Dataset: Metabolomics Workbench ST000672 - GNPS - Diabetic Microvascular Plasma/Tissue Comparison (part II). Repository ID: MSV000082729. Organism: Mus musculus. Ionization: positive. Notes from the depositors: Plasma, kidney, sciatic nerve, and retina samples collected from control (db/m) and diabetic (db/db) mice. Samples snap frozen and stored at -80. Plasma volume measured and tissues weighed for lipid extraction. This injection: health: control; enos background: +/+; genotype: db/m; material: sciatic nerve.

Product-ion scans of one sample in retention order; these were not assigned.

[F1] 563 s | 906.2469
[906.252,999] [607.494,241] [575.504,203] [429.093,198] [871.775,198] [355.071,158] [870.760,140] [633.496,110] [847.694,106] [894.683,76] [341.016,75] [221.087,65] [266.998,64] [590.435,63]

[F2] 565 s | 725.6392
[690.643,999] [606.552,825] [627.536,591] [424.352,577] [426.367,528] [620.575,503] [423.349,346] [425.369,328] [552.511,297] [410.338,279] [339.290,256] [409.329,221] [426.402,219] [340.291,210]

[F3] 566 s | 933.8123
[933.817,999] [875.718,470] [846.686,91] [874.712,68] [898.787,35] [184.073,34] [634.515,29] [895.697,25] [894.692,21] [602.516,19] [59.063,19] [604.542,19] [916.793,14] [633.517,12]

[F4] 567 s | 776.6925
[661.609,999] [479.411,871] [601.515,768] [477.393,699] [505.426,419] [575.500,335] [519.445,238] [561.487,216] [759.650,213] [547.472,208] [491.407,205] [533.457,191] [517.425,160] [503.410,160]

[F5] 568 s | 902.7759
[844.679,999] [603.501,209] [184.074,111] [717.672,97] [885.756,94] [605.512,77] [589.518,66] [601.518,62] [895.700,59] [894.688,44] [617.512,42] [629.510,42] [615.498,40] [896.697,27]

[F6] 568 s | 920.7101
[920.718,999] [885.779,125] [603.533,108] [861.635,51] [903.793,40] [737.640,33] [602.518,19] [605.539,19] [604.537,16] [621.544,16] [601.516,15] [715.662,9] [575.505,9] [339.288,6]

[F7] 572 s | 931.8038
[873.714,999] [931.797,633] [844.680,112] [184.074,83] [872.706,77]

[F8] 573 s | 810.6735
[792.673,999] [630.618,402] [751.528,234] [264.270,187] [627.528,161] [184.073,144] [612.609,120] [648.617,67] [605.550,59] [625.518,43] [712.620,39] [751.584,34] [392.388,33] [262.256,28]

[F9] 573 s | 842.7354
[571.469,999] [545.453,856] [825.692,750] [184.073,510] [547.471,484] [573.484,449] [599.500,383] [601.511,170] [575.495,167] [597.483,159] [549.479,147] [548.473,131] [544.442,126] [543.439,120]

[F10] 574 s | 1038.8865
[1038.880,999] [612.592,612] [594.581,272] [1020.878,192] [427.306,133] [638.609,107] [620.594,72] [640.622,63] [577.519,62] [1003.873,31] [313.272,29] [622.613,28] [1021.882,26] [339.289,24]

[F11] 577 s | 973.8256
[886.727,999] [872.709,609] [184.073,77]

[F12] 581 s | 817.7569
[546.460,999] [520.445,863] [800.684,775] [572.477,743] [574.492,729] [522.460,704] [519.441,538] [545.457,522] [600.506,464] [521.457,419] [548.476,386] [602.522,372] [571.472,333] [576.508,325]

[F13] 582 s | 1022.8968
[1022.891,999] [596.597,460] [1004.880,243] [578.585,205] [624.629,109] [622.610,62] [606.618,54] [604.600,53] [427.305,28] [264.267,21] [576.574,17] [632.626,16] [650.639,15] [284.296,14]

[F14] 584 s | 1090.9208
[1072.909,999] [1090.916,520] [628.602,152] [646.614,136] [264.269,36] [630.619,32] [648.627,22] [616.600,22]

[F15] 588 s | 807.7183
[807.718,999] [536.474,137] [548.476,75] [535.468,74] [547.474,60] [184.074,43] [534.459,40] [522.460,36] [562.493,34] [576.503,29] [507.438,28] [550.492,27] [59.063,26] [510.459,24]

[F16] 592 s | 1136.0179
[1136.011,999] [1030.900,527] [1048.906,176] [604.600,70] [1118.942,57] [1100.937,35] [427.304,22] [1096.914,20] [1058.927,18] [622.623,16] [632.637,16] [1077.946,15] [1048.969,15] [630.625,14]

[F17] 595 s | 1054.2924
[1054.296,999] [355.069,139] [625.631,124] [626.634,116] [608.629,109] [1035.924,89] [627.637,79] [607.621,74] [609.625,68] [429.086,57] [503.110,56] [281.052,54] [1037.261,52] [341.021,41]

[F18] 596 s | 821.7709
[550.491,999] [548.475,640] [549.487,530] [576.506,413] [547.472,288] [522.461,250] [575.501,195] [524.476,137] [521.456,132] [523.469,89] [804.712,81] [578.519,48] [577.516,40] [604.538,25]

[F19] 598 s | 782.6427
[782.649,999] [602.589,224] [264.269,102] [620.598,64] [523.472,62] [604.602,60] [184.074,57] [509.453,54] [537.480,43] [723.495,41] [590.594,36] [524.474,34] [551.508,24] [495.439,22]

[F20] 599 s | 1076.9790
[1058.931,999] [632.632,182] [630.619,126] [650.643,118] [264.270,92] [631.623,87] [614.623,47] [612.608,44] [649.634,30] [648.631,29] [652.660,27] [634.647,25] [265.272,23]

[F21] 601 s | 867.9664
[88.113,999] [549.491,384] [575.503,383] [573.487,326] [547.471,275] [89.118,264] [601.520,159] [808.576,139] [577.531,92] [846.737,91] [579.518,84] [662.614,81] [580.530,71] [578.505,67]

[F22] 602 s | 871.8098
[854.729,999] [574.490,970] [576.506,876] [598.491,843] [573.487,613] [600.505,551] [575.502,548] [597.488,446] [572.476,316] [599.503,272] [836.719,172] [571.472,168] [602.521,138] [578.521,93]

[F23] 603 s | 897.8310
[600.505,999] [880.745,982] [599.502,679] [598.491,632] [602.521,623] [597.488,375] [601.519,375] [862.736,136] [604.537,63] [894.904,59] [576.505,58] [261.221,55] [337.274,42] [263.238,41]

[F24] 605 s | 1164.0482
[1164.045,999] [1058.933,759] [1076.942,272] [632.632,113] [614.625,30] [650.645,24] [427.307,22] [264.270,20]

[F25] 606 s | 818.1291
[184.074,999] [633.577,415] [760.579,285] [185.078,230] [545.450,211] [730.571,186] [339.293,143] [186.078,141] [547.476,101] [816.075,98] [573.473,62] [547.457,60] [521.465,59] [519.432,59]

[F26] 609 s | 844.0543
[184.074,999] [659.595,118] [185.075,99] [659.609,77] [573.487,56] [841.997,41]

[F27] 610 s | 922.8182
[601.520,999] [905.759,496] [623.504,467] [603.535,355] [625.519,354] [575.503,172] [649.518,146] [339.291,94] [577.518,94] [287.238,71] [599.505,69] [337.274,58] [269.228,45] [919.839,41]

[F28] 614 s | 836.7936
[563.496,999] [577.510,759] [562.490,667] [576.505,573] [538.489,437] [539.492,435] [537.484,364] [565.509,347] [564.506,238] [551.491,225] [561.487,205] [549.479,191] [550.488,188] [536.475,144]

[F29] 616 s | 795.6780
[264.268,999] [615.639,571] [523.468,491] [722.679,487] [265.270,360] [550.491,280] [551.497,259] [524.471,242] [521.468,220] [522.459,219] [654.557,176] [550.517,151] [633.628,139] [617.643,114]

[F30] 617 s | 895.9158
[88.114,999] [89.116,326] [836.620,85] [712.630,56] [116.143,40] [184.074,38] [711.621,31] [878.756,28] [90.119,27] [690.641,27]

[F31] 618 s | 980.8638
[963.728,999] [945.796,660] [184.074,572] [895.737,562] [895.687,321] [100.115,316] [822.756,308] [635.601,270] [612.452,266] [612.494,266] [879.755,239] [429.102,222] [977.723,168] [504.112,120]

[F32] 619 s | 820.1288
[732.565,999] [523.453,507] [184.067,401] [547.479,259] [733.565,200] [520.428,168] [184.082,100]

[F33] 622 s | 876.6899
[577.512,999] [576.508,931] [603.527,912] [602.523,875] [578.523,774] [579.526,730] [575.504,447] [859.768,379] [601.521,343] [605.542,250] [604.539,218] [873.988,69] [841.757,62] [263.238,44]

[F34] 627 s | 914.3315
[615.533,999] [601.518,900] [617.550,854] [914.328,300] [897.788,283] [609.867,80] [599.502,76] [610.870,71] [629.546,57] [611.876,51] [603.535,50] [587.502,40] [589.522,34] [612.885,29]

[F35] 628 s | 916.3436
[916.339,999] [616.536,787] [602.520,682] [618.550,666] [617.544,594] [611.877,323] [612.883,316] [603.525,278] [601.516,277] [615.533,271] [619.554,259] [899.796,169] [898.792,142] [613.891,123]

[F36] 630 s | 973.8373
[872.709,999] [88.114,797] [886.736,206] [102.129,142] [89.117,78] [184.074,63] [970.788,37]

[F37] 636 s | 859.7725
[859.769,999] [577.518,541] [603.537,367] [184.074,325] [579.538,145] [575.500,93] [602.525,64] [185.077,41] [576.502,40] [841.765,36] [601.515,30] [605.549,26] [263.235,23] [758.568,21]

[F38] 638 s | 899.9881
[602.524,999] [600.506,756] [601.520,541] [882.763,506] [599.503,376] [184.073,279] [604.542,102] [603.538,102] [794.682,40] [185.079,38]

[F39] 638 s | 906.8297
[906.831,999] [606.548,303] [605.542,270] [607.553,253] [604.535,177] [603.529,75] [608.562,68] [889.802,56] [609.562,43] [633.570,27] [632.567,25] [602.522,23] [578.520,22] [579.525,18]

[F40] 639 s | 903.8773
[604.538,999] [603.534,777] [602.523,616] [606.553,553] [601.519,438] [605.552,400] [886.795,329] [630.555,141] [576.508,104] [629.552,62] [900.936,55] [868.786,48] [575.506,47] [578.523,46]

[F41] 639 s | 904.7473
[605.546,999] [604.539,813] [603.533,783] [602.524,378] [607.558,356] [606.556,333] [887.800,234] [631.566,213] [577.520,196] [601.521,121] [630.556,49] [901.941,45] [576.507,42] [575.506,41]

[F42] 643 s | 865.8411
[592.539,999] [578.523,672] [566.523,588] [591.534,476] [577.518,343] [565.519,308] [564.508,167] [552.506,137] [563.499,94] [580.537,89] [551.497,85] [606.556,82] [594.554,71] [550.491,54]

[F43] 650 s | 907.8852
[606.551,999] [607.558,973] [608.562,819] [605.544,769] [604.540,371] [634.581,174] [633.575,149] [578.521,138] [609.574,109] [577.514,98] [610.575,90] [603.536,85] [579.527,82] [890.818,76]

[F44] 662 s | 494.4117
[494.407,999] [102.130,949] [103.133,408] [477.490,244] [88.113,202] [339.288,132] [104.135,81] [477.190,70] [308.123,42] [60.084,37]

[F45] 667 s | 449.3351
[449.340,999] [59.064,345] [102.129,53] [414.296,31] [362.273,29] [194.103,28] [431.353,21] [350.347,19] [88.113,16] [89.119,14] [88.120,14]

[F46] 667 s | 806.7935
[806.798,999] [533.530,712] [691.653,711] [535.546,588] [184.074,276] [561.560,158] [507.516,124] [689.641,60] [719.561,55] [789.776,52] [415.321,46] [788.648,25] [804.087,25] [633.600,25]

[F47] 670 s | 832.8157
[832.808,999] [535.543,652] [559.546,428] [717.679,282] [561.564,103] [691.645,78] [533.524,64] [731.579,63] [184.072,52] [647.597,44] [774.616,43] [589.593,40] [689.644,35] [561.483,30]

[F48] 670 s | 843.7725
[843.770,999] [184.073,224] [689.641,90] [185.078,32] [783.511,23] [808.658,22] [587.492,21] [756.591,20] [826.701,17] [826.663,14]

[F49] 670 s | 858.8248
[858.830,999] [561.561,669] [184.073,505] [559.545,339] [841.800,89] [587.575,48] [563.571,42] [585.559,42] [673.614,30] [717.677,26]

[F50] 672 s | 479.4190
[88.113,999] [89.116,241]

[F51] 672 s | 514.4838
[88.114,999] [413.259,621] [514.482,530] [427.219,302] [479.329,160] [413.283,111] [329.204,99] [328.208,50] [454.203,39]

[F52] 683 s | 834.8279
[834.824,999] [561.561,684] [535.546,531] [563.574,278] [561.486,77] [775.576,75] [537.495,74] [719.684,63] [184.073,57] [563.506,54] [575.506,40] [651.595,39] [535.479,34] [747.499,32]

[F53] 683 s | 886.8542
[886.853,999] [589.590,382] [184.074,286] [587.575,208] [869.835,58] [589.520,36] [601.518,36] [587.494,21] [559.545,20] [826.571,15] [587.518,15]

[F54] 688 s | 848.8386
[575.503,999] [549.488,473] [577.518,451] [551.501,261] [575.576,194] [549.558,186] [577.591,140] [761.589,104] [603.532,64] [831.745,43] [533.529,37] [663.619,34] [576.506,33] [589.593,24]

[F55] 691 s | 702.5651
[339.289,999] [364.264,395] [561.524,303] [313.274,276] [419.255,154] [390.275,148] [265.251,99] [311.253,92] [462.293,71] [392.294,48] [155.008,46] [700.316,41] [604.535,36] [266.279,28]

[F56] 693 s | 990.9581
[691.653,999] [690.646,736] [604.539,457] [605.543,449] [689.641,341] [693.668,159] [603.535,158] [717.669,145] [692.666,141] [576.509,132] [577.514,115] [905.755,90] [688.635,88] [716.664,82]

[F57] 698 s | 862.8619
[862.857,999] [591.610,348] [563.577,230] [589.592,215] [563.502,79] [533.532,75] [519.515,53] [589.517,52] [761.588,51] [577.519,38] [561.564,31] [575.507,30] [689.642,28] [575.575,24]

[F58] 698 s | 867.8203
[867.823,999] [808.591,60] [782.566,55] [684.598,38] [794.770,20] [580.538,15] [579.536,11] [723.493,10] [662.621,8] [599.499,6] [807.593,5]

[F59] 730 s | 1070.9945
[1071.004,999] [771.721,225] [575.500,111] [799.754,87] [603.534,62] [773.737,57] [797.737,50] [1053.979,29] [685.612,13] [601.519,11] [689.646,9] [547.471,8] [687.627,6] [1067.581,6]

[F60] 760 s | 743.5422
[628.537,999] [743.545,731] [726.522,240] [602.519,86] [341.310,69] [342.307,56] [627.544,43] [422.281,35] [645.483,34] [421.271,34] [287.242,31] [288.242,27] [725.510,25] [270.227,22]

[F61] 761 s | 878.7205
[878.723,999] [579.526,130] [605.546,122] [578.521,94] [577.517,85] [604.534,53] [689.646,15] [603.532,14] [819.642,8] [576.508,8] [606.548,7] [861.774,6] [598.490,5]

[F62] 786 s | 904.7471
[904.744,999] [605.547,596] [603.534,260] [604.538,232] [631.566,54] [577.516,51] [846.688,33] [887.791,29] [817.647,28] [607.559,28] [602.521,21] [627.539,21] [817.577,18] [606.554,15]

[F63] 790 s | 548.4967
[548.504,999] [475.415,886] [419.353,830] [149.060,363] [167.070,213] [107.050,182] [531.481,125] [88.113,85] [489.253,80] [102.130,80] [163.112,53] [219.174,33] [451.365,32] [205.122,29]

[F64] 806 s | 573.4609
[573.468,999] [59.063,141] [415.269,44] [453.182,31] [513.246,26] [513.180,19] [413.263,17] [412.363,9] [513.217,6] [182.165,6] [356.282,5]

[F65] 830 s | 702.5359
[702.544,999] [339.291,306] [364.262,138] [561.524,98] [419.256,92] [313.273,81] [390.275,50] [265.255,37] [155.010,26] [311.257,23] [266.285,23] [462.296,19] [392.292,14] [685.511,13]

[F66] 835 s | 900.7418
[601.519,999] [603.535,492] [184.073,176] [883.773,149] [715.658,50] [599.505,30] [602.520,29] [865.766,22] [600.506,22]

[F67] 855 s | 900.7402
[601.518,999] [603.534,478] [184.074,179] [883.775,139] [715.657,56] [602.523,26] [599.503,24] [600.502,21]

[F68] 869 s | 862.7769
[862.781,999] [761.589,230] [689.646,222] [589.519,154] [563.501,150] [677.634,135] [775.524,90] [575.501,73] [577.528,59] [760.586,40] [677.552,37] [184.073,37] [565.524,37] [603.536,35]

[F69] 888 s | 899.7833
[602.523,999] [600.510,700] [882.761,522] [601.518,453] [599.504,352] [184.074,237] [812.621,115] [604.544,98] [714.656,91] [839.529,87] [603.538,68] [839.595,51]

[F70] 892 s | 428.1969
[102.129,999] [428.202,794] [88.114,686] [271.156,234] [299.152,93] [343.132,76] [185.115,69] [411.325,53] [411.272,50] [367.949,47] [60.084,47] [323.956,41] [345.987,39] [121.066,38]

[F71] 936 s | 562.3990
[562.401,999] [88.114,214] [502.125,45] [502.278,38] [520.284,28] [413.261,27] [502.103,26] [414.257,25] [442.136,21] [172.213,16] [545.322,16] [482.400,15] [477.233,15] [504.182,12]

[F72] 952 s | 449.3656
[59.063,999] [102.129,38] [350.348,30]

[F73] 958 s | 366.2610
[279.095,999] [88.114,503] [366.263,176] [201.048,109] [223.109,24]

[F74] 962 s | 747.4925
[747.492,999] [649.517,159] [606.553,126] [184.074,64] [632.569,31] [627.538,27] [463.219,13] [730.549,8] [745.104,7] [185.075,7] [413.267,7] [605.531,6] [357.202,6]

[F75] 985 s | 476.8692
[356.979,999] [441.337,935] [356.948,841] [416.975,738] [86.100,361] [398.953,333] [88.112,313] [263.014,180] [416.894,114] [416.991,114]

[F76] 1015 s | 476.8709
[416.988,999] [356.940,902] [372.918,549] [347.999,382] [345.101,380] [417.040,372] [417.207,349] [356.974,344] [88.113,342] [416.914,325] [398.935,318] [398.973,318] [303.039,317] [417.053,279]

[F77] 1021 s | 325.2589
[88.114,999] [238.156,218] [264.993,205] [242.185,112] [223.107,110] [266.187,102] [208.165,95] [308.265,77] [196.144,73] [224.140,58] [84.083,51] [224.103,45] [224.185,45] [308.172,41]

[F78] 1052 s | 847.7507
[847.753,999] [662.616,963] [760.583,614] [576.507,256] [574.490,165] [550.491,135] [575.501,115] [184.074,110] [548.477,87] [789.617,85] [661.613,83] [549.488,74] [573.490,72] [547.474,48]

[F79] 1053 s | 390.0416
[88.114,999] [355.284,371] [373.314,265] [329.889,230] [355.076,205] [329.958,191] [294.915,187] [329.853,179] [371.853,176] [346.026,170] [276.891,169] [307.137,148] [355.172,146] [102.129,145]

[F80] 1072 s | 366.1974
[279.094,999] [88.113,272] [366.200,241] [201.047,98] [349.182,53] [265.144,50] [223.108,50] [331.939,41] [282.189,40] [283.182,38] [278.210,31] [296.904,29] [296.923,21]

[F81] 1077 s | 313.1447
[149.024,999] [91.056,759] [313.145,459] [205.086,297] [296.191,75] [239.077,49] [88.114,47] [226.153,39] [271.136,31] [121.028,30] [253.125,28] [102.131,24] [127.089,24] [239.154,24]

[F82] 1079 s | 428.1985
[428.195,999] [88.114,971] [102.129,746] [271.152,605] [100.112,282] [299.144,123] [165.115,88] [383.276,86] [209.115,85] [368.021,75] [341.190,72] [324.022,71] [321.995,70] [383.343,67]

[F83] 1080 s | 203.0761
[83.000,999] [101.009,859] [143.056,813] [143.019,213] [203.076,142] [168.112,44] [101.952,42] [161.069,41] [102.092,35] [173.112,30] [111.007,29] [101.972,28] [161.093,27] [119.018,25]

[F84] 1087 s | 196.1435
[196.145,999] [113.951,882] [154.978,861] [154.100,370] [112.052,244] [179.090,175] [69.962,135] [73.031,130] [71.943,107] [54.945,97] [113.989,79] [84.081,62] [179.143,58] [154.136,54]

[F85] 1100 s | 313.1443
[149.023,999] [91.056,773] [313.143,623] [205.088,287] [212.135,44] [184.109,39] [183.103,35] [296.180,34] [88.114,34] [121.028,28] [296.197,25] [253.089,20] [252.893,20]
